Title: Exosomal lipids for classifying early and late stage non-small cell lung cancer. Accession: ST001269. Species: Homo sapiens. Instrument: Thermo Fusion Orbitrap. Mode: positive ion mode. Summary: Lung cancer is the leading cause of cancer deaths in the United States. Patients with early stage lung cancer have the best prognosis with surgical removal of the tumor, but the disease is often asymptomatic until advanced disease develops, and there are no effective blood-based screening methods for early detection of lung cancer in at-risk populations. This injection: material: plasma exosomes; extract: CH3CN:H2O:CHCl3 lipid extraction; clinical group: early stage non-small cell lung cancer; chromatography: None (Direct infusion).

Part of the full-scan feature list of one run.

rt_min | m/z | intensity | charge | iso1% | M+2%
1.42 | 704.657 | 1.6e5 | - | - | -
1.42 | 529.385 | 1.6e5 | - | - | -
1.42 | 716.630 | 1.4e5 | - | - | -
1.42 | 1573.428 | 1.4e5 | 1 | 86 | -
1.42 | 772.729 | 1.4e5 | - | - | -
1.42 | 908.552 | 1.2e5 | - | - | -
1.42 | 584.452 | 1.2e5 | - | - | -
1.42 | 1131.313 | 1.2e5 | - | - | -
1.42 | 1010.919 | 1.2e5 | - | - | -
1.42 | 469.327 | 1.1e5 | - | - | -
1.51 | 810.601 | 2.3e6 | - | - | -
1.51 | 647.459 | 2.1e6 | - | - | -
1.51 | 556.367 | 1.4e5 | - | - | -
1.51 | 1353.369 | 1.4e5 | - | - | -
1.51 | 222.143 | 1.1e5 | - | - | -
1.51 | 300.326 | 1.1e5 | - | - | -
1.60 | 874.786 | 1.4e6 | - | - | -
1.60 | 789.619 | 3.0e5 | - | - | -
1.60 | 636.424 | 1.4e5 | - | - | -
1.60 | 1320.158 | 1.2e5 | - | - | -
1.69 | 545.367 | 1.4e5 | - | - | -
1.69 | 700.410 | 1.4e5 | - | - | -
1.69 | 759.637 | 1.2e5 | - | - | -
1.69 | 572.335 | 1.2e5 | - | - | -
1.78 | 301.211 | 1.3e5 | - | - | -
1.87 | 776.473 | 1.3e5 | - | - | -
1.87 | 271.282 | 1.1e5 | - | - | -
1.96 | 685.203 | 1.3e5 | - | - | -
2.05 | 761.588 | 1.3e6 | - | - | -
2.13 | 586.438 | 1.1e5 | - | - | -
2.22 | 610.329 | 1.6e5 | - | - | -
2.22 | 1010.924 | 1.3e5 | - | - | -
2.22 | 816.703 | 1.1e5 | - | - | -
2.31 | 1499.410 | 1.5e5 | - | - | -
2.31 | 878.729 | 1.2e5 | - | - | -
2.31 | 278.687 | 1.1e5 | - | - | -
2.40 | 338.342 | 2.4e7 | - | - | -
2.40 | 761.588 | 1.4e6 | - | - | -
2.40 | 874.786 | 1.3e6 | - | - | -
2.40 | 652.418 | 7.1e5 | - | - | -
2.40 | 789.619 | 3.2e5 | - | - | -
2.40 | 329.243 | 1.4e5 | - | - | -
2.40 | 358.308 | 1.3e5 | - | - | -
2.40 | 337.235 | 1.3e5 | - | - | -
2.40 | 594.601 | 1.2e5 | - | - | -
2.40 | 394.257 | 1.2e5 | - | - | -
2.40 | 1205.332 | 1.1e5 | - | - | -
2.49 | 769.593 | 1.5e5 | - | - | -
2.49 | 209.154 | 1.4e5 | - | - | -
2.49 | 1344.933 | 1.3e5 | - | - | -
2.58 | 1424.390 | 1.5e5 | - | - | -
2.58 | 847.758 | 1.2e5 | - | - | -
2.67 | 871.758 | 1.2e5 | - | - | -
2.76 | 874.786 | 1.3e6 | - | - | -
2.76 | 294.206 | 1.2e5 | - | - | -
2.85 | 338.342 | 2.4e7 | - | - | -
2.85 | 357.716 | 1.2e5 | - | - | -
2.94 | 789.619 | 2.4e5 | - | - | -
2.94 | 477.310 | 1.8e5 | - | - | -
2.94 | 498.901 | 1.6e5 | - | - | -
2.94 | 287.277 | 1.0e5 | - | - | -
3.03 | 1585.832 | 1.7e5 | - | - | -
3.03 | 503.887 | 1.5e5 | - | - | -
3.03 | 538.431 | 1.4e5 | - | - | -
3.12 | 570.458 | 1.4e5 | - | - | -
3.12 | 217.159 | 1.2e5 | - | - | -
3.21 | 548.301 | 1.5e5 | - | - | -
3.21 | 284.295 | 1.4e5 | - | - | -
3.21 | 424.282 | 1.4e5 | - | - | -
3.21 | 604.354 | 1.4e5 | - | - | -
3.21 | 1427.388 | 1.4e5 | - | - | -
3.21 | 695.499 | 1.3e5 | - | - | -
3.21 | 390.249 | 1.3e5 | - | - | -
3.21 | 1049.776 | 1.2e5 | - | - | -
3.30 | 810.601 | 2.1e6 | - | - | -
3.30 | 345.231 | 1.3e5 | - | - | -
3.30 | 1131.312 | 1.0e5 | - | - | -
3.39 | 874.786 | 1.4e6 | - | - | -
3.39 | 389.257 | 2.0e5 | - | - | -
3.39 | 433.284 | 1.8e5 | - | - | -
3.39 | 332.316 | 1.6e5 | - | - | -
3.39 | 300.290 | 1.5e5 | - | - | -
3.39 | 767.534 | 1.2e5 | - | - | -
3.39 | 301.211 | 1.2e5 | - | - | -
3.48 | 789.619 | 2.7e5 | - | - | -
3.48 | 472.275 | 2.0e5 | - | - | -
3.48 | 371.228 | 1.7e5 | - | - | -
3.48 | 812.672 | 1.2e5 | - | - | -
3.57 | 516.302 | 2.3e5 | - | - | -
3.57 | 560.328 | 1.6e5 | - | - | -
3.57 | 272.258 | 1.6e5 | - | - | -
3.57 | 194.126 | 1.3e5 | - | - | -
3.57 | 692.480 | 1.3e5 | - | - | -
3.57 | 584.473 | 1.3e5 | - | - | -
3.57 | 521.336 | 1.3e5 | - | - | -
3.66 | 667.622 | 3.3e6 | - | - | -
3.66 | 1500.408 | 1.5e5 | - | - | -
3.75 | 652.418 | 6.8e5 | - | - | -
3.75 | 1279.350 | 1.4e5 | - | - | -
3.75 | 376.313 | 1.4e5 | - | - | -
3.93 | 996.599 | 1.6e5 | - | - | -
3.93 | 389.127 | 1.4e5 | - | - | -
4.02 | 430.914 | 1.6e5 | - | - | -
4.02 | 503.887 | 1.5e5 | - | - | -
4.02 | 1344.933 | 1.4e5 | - | - | -
4.02 | 878.729 | 1.4e5 | - | - | -
4.11 | 1585.519 | 1.4e5 | - | - | -
4.20 | 338.342 | 2.4e7 | - | - | -
4.20 | 194.126 | 1.5e5 | - | - | -
4.20 | 637.624 | 1.4e5 | - | - | -
4.29 | 268.263 | 1.7e5 | - | - | -
4.29 | 1353.369 | 1.5e5 | - | - | -
4.29 | 613.370 | 1.5e5 | - | - | -
4.29 | 586.438 | 1.4e5 | - | - | -
4.29 | 1049.776 | 1.3e5 | - | - | -
4.29 | 769.593 | 1.2e5 | - | - | -
4.29 | 847.758 | 1.1e5 | - | - | -
4.38 | 874.786 | 1.3e6 | - | - | -
4.38 | 547.403 | 1.5e5 | - | - | -
4.47 | 356.069 | 1.6e5 | - | - | -
4.47 | 788.672 | 1.5e5 | - | - | -
4.47 | 230.175 | 1.3e5 | - | - | -
4.56 | 491.796 | 1.3e5 | - | - | -
4.56 | 236.177 | 1.2e5 | - | - | -
4.56 | 1010.917 | 1.1e5 | - | - | -
4.56 | 805.554 | 1.0e5 | - | - | -
4.65 | 566.889 | 1.4e5 | - | - | -
4.65 | 322.318 | 1.3e5 | - | - | -
4.65 | 358.308 | 1.2e5 | - | - | -
4.65 | 679.635 | 1.0e5 | - | - | -
4.73 | 338.342 | 2.4e7 | - | - | -
4.73 | 584.473 | 1.3e5 | - | - | -
4.82 | 761.588 | 1.3e6 | - | - | -
4.82 | 556.367 | 1.2e5 | - | - | -
4.91 | 529.385 | 1.3e5 | - | - | -
5.00 | 874.786 | 1.3e6 | - | - | -
5.00 | 735.573 | 1.4e5 | - | - | -
5.00 | 1499.410 | 1.3e5 | - | - | -
5.00 | 498.901 | 1.2e5 | - | - | -
5.09 | 774.528 | 1.3e5 | - | - | -
5.18 | 1000.803 | 1.7e5 | - | - | -
5.18 | 253.180 | 1.7e5 | - | - | -
5.18 | 209.154 | 1.4e5 | - | - | -
5.27 | 789.620 | 2.9e5 | - | - | -
5.36 | 908.552 | 1.1e5 | - | - | -
5.45 | 173.449 | 3.4e5 | - | - | -
5.45 | 851.789 | 1.6e5 | - | - | -
5.45 | 871.758 | 1.5e5 | - | - | -
5.45 | 525.374 | 1.1e5 | - | - | -
5.54 | 878.729 | 1.7e5 | - | - | -
5.54 | 1320.158 | 1.1e5 | - | - | -
5.63 | 548.301 | 1.3e5 | - | - | -
5.72 | 761.588 | 1.2e6 | - | - | -
5.72 | 700.410 | 1.5e5 | - | - | -
5.72 | 672.411 | 1.4e5 | - | - | -
5.81 | 338.342 | 2.5e7 | - | - | -
5.81 | 223.133 | 1.7e5 | - | - | -
5.81 | 610.329 | 1.5e5 | - | - | -
5.81 | 1010.923 | 1.2e5 | - | - | -
5.81 | 538.431 | 1.2e5 | - | - | -
5.90 | 318.218 | 1.8e5 | - | - | -
5.90 | 1279.350 | 1.6e5 | - | - | -
5.90 | 1000.901 | 1.5e5 | - | - | -
5.90 | 1499.409 | 1.3e5 | - | - | -
5.90 | 812.672 | 1.3e5 | - | - | -
5.90 | 286.201 | 1.2e5 | - | - | -
5.99 | 1426.389 | 1.6e5 | 1 | 75 | -
5.99 | 526.361 | 1.5e5 | - | - | -
5.99 | 308.243 | 1.5e5 | - | - | -
5.99 | 716.401 | 1.4e5 | - | - | -
6.08 | 569.461 | 3.8e5 | - | - | -
6.08 | 566.889 | 1.2e5 | - | - | -
6.17 | 968.883 | 1.8e5 | - | - | -
6.17 | 793.609 | 1.3e5 | - | - | -
6.26 | 283.190 | 1.5e5 | - | - | -
6.35 | 272.258 | 1.3e5 | - | - | -
6.44 | 874.786 | 1.4e6 | - | - | -
6.44 | 424.282 | 1.6e5 | - | - | -
6.44 | 300.290 | 1.5e5 | - | - | -
6.44 | 584.452 | 1.4e5 | - | - | -
6.44 | 702.413 | 1.4e5 | - | - | -
6.44 | 284.295 | 1.3e5 | - | - | -
6.44 | 1424.391 | 1.3e5 | - | - | -
6.44 | 256.263 | 1.2e5 | - | - | -
6.44 | 195.138 | 1.2e5 | - | - | -
6.53 | 847.758 | 1.4e5 | - | - | -
6.53 | 313.199 | 1.3e5 | - | - | -
6.53 | 287.277 | 1.3e5 | - | - | -
6.53 | 464.143 | 1.2e5 | - | - | -
6.62 | 952.578 | 1.2e5 | - | - | -
6.71 | 688.551 | 2.4e5 | - | - | -
6.71 | 433.284 | 1.5e5 | - | - | -
6.71 | 996.599 | 1.4e5 | - | - | -
6.71 | 371.316 | 1.1e5 | - | - | -
6.80 | 989.945 | 1.3e5 | - | - | -
6.80 | 291.195 | 1.2e5 | - | - | -
6.89 | 194.126 | 1.7e5 | - | - | -
6.98 | 1000.803 | 1.7e5 | - | - | -
6.98 | 1010.925 | 1.5e5 | - | - | -
6.98 | 556.367 | 1.4e5 | - | - | -
